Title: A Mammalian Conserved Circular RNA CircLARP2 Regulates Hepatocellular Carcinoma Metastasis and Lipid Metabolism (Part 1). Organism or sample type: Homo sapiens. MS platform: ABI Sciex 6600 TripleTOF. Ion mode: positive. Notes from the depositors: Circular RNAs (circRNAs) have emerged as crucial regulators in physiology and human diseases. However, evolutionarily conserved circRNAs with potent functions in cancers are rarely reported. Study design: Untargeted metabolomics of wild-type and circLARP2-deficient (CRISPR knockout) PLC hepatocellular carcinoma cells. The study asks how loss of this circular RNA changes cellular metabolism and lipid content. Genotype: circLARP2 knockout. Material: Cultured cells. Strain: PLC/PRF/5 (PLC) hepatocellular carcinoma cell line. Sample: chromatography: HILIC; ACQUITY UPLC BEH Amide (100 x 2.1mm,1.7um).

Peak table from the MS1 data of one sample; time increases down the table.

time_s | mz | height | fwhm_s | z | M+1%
300 | 1104.999 | 1.9e4 | 5 | 1 | 31
300 | 579.998 | 1.7e4 | 4 | - | -
300 | 654.063 | 1.7e4 | 10 | 1 | 23
300 | 472.110 | 1.6e4 | 5 | 1 | 18
300 | 1187.003 | 1.2e4 | 5 | 1 | 33
300 | 390.107 | 1.2e4 | 5 | - | -
300 | 818.070 | 1.1e4 | 9 | 1 | 23
300 | 900.068 | 9.4e3 | 10 | 1 | 29
300 | 169.985 | 9.1e3 | 5 | - | -
300 | 769.009 | 7.9e3 | 7 | 1 | 32
300 | 740.042 | 7.3e3 | 7 | - | -
300 | 661.999 | 7.0e3 | 4 | - | -
300 | 899.992 | 6.3e3 | 3 | 1 | 42
300 | 822.039 | 4.6e3 | 4 | - | -
300 | 718.064 | 3.7e3 | 7 | - | -
300 | 616.054 | 3.4e3 | 7 | - | -
300 | 1063.997 | 3.3e3 | 5 | - | -
300 | 135.002 | 3.3e3 | 9 | - | -
300 | 859.489 | 3.1e3 | 3 | - | -
300 | 244.954 | 2.9e3 | 4 | - | -
300 | 862.985 | 2.4e3 | 4 | - | -
300 | 1023.494 | 2.3e3 | 3 | - | -
301 | 538.967 | 1.4e4 | 9 | - | -
301 | 636.113 | 1.2e4 | 5 | 1 | 32
301 | 851.008 | 1.2e4 | 7 | 2 | 67
301 | 497.996 | 8.7e3 | 4 | - | -
301 | 658.035 | 7.5e3 | 7 | - | -
301 | 892.504 | 7.4e3 | 3 | - | -
301 | 225.033 | 6.7e3 | 6 | - | -
301 | 251.989 | 4.7e3 | 5 | - | -
301 | 206.040 | 3.9e3 | 6 | - | -
301 | 800.059 | 3.4e3 | 7 | - | -
301 | 370.044 | 3.2e3 | 5 | - | -
301 | 986.050 | 2.9e3 | 8 | - | -
301 | 1139.008 | 2.5e3 | 4 | - | -
301 | 534.052 | 2.2e3 | 7 | - | -
301 | 868.974 | 2.0e3 | 7 | - | -
302 | 784.975 | 1.7e4 | 12 | - | -
302 | 892.001 | 1.4e4 | 5 | 1 | 22
302 | 810.000 | 1.3e4 | 8 | 1 | 27
302 | 203.051 | 1.2e4 | 14 | - | -
302 | 933.014 | 1.1e4 | 7 | - | -
302 | 974.007 | 1.1e4 | 7 | 1 | 31
302 | 636.057 | 9.3e3 | 7 | 1 | 34
302 | 1179.026 | 9.2e3 | 5 | - | -
302 | 1097.021 | 9.0e3 | 9 | 1 | 64
302 | 1138.021 | 7.8e3 | 5 | - | -
302 | 1056.011 | 7.5e3 | 7 | 2 | 73
302 | 728.000 | 6.3e3 | 5 | 2 | 54
302 | 1097.519 | 5.8e3 | 3 | 2 | 99
302 | 1015.510 | 5.5e3 | 4 | - | -
302 | 1138.514 | 4.6e3 | 5 | - | -
302 | 882.061 | 4.5e3 | 5 | - | -
302 | 472.048 | 4.1e3 | 4 | 1 | 42
302 | 1179.510 | 3.8e3 | 8 | - | -
302 | 904.045 | 3.8e3 | 7 | - | -
302 | 389.038 | 3.4e3 | 12 | - | -
302 | 686.996 | 2.9e3 | 5 | - | -
302 | 582.988 | 2.9e3 | 5 | - | -
302 | 964.068 | 2.8e3 | 5 | - | -
302 | 572.967 | 2.4e3 | 5 | - | -
302 | 933.002 | 1.0e4 | 8 | - | -
302 | 1015.009 | 1.0e4 | 5 | - | -
302 | 768.997 | 7.3e3 | 8 | 2 | 49
302 | 431.655 | 6.6e3 | 3 | - | -
302 | 810.506 | 5.9e3 | 6 | 2 | 59
302 | 974.506 | 3.9e3 | 9 | 2 | 85
302 | 1180.005 | 2.6e3 | 4 | - | -
303 | 922.016 | 4.0e3 | 5 | - | -
303 | 299.010 | 3.7e3 | 7 | - | -
303 | 621.977 | 3.1e3 | 4 | - | -
303 | 896.492 | 2.3e3 | 3 | - | -
303 | 545.013 | 2.2e3 | 11 | - | -
304 | 490.960 | 2.7e3 | 9 | - | -
304 | 186.420 | 1.0e4 | 27 | - | -
304 | 526.991 | 7.1e3 | 5 | - | -
304 | 176.008 | 6.8e3 | 5 | - | -
304 | 1168.026 | 4.3e3 | 5 | - | -
304 | 996.026 | 2.5e3 | 3 | - | -
304 | 1004.019 | 2.3e3 | 5 | - | -
304 | 978.501 | 2.2e3 | 5 | - | -
305 | 702.973 | 1.4e4 | 5 | - | -
305 | 1144.060 | 1.4e4 | 5 | 1 | 31
305 | 431.662 | 1.3e4 | 3 | - | -
305 | 340.009 | 1.2e4 | 7 | - | -
305 | 981.060 | 1.2e4 | 3 | - | -
305 | 116.070 | 1.2e4 | 4 | - | -
305 | 353.003 | 1.1e4 | 17 | - | -
305 | 586.017 | 9.5e3 | 6 | - | -
305 | 789.097 | 9.2e3 | 5 | - | -
305 | 750.021 | 5.2e3 | 6 | - | -
305 | 624.528 | 4.4e3 | 3 | - | -
305 | 508.990 | 3.7e3 | 11 | - | -
305 | 70.065 | 3.4e3 | 6 | - | -
305 | 914.025 | 3.4e3 | 5 | - | -
305 | 736.966 | 3.4e3 | 12 | - | -
305 | 297.077 | 3.1e3 | 4 | - | -
305 | 1159.057 | 2.1e3 | 3 | - | -
305 | 188.999 | 1.9e4 | 13 | - | -
305 | 625.089 | 1.8e4 | 4 | 1 | 25
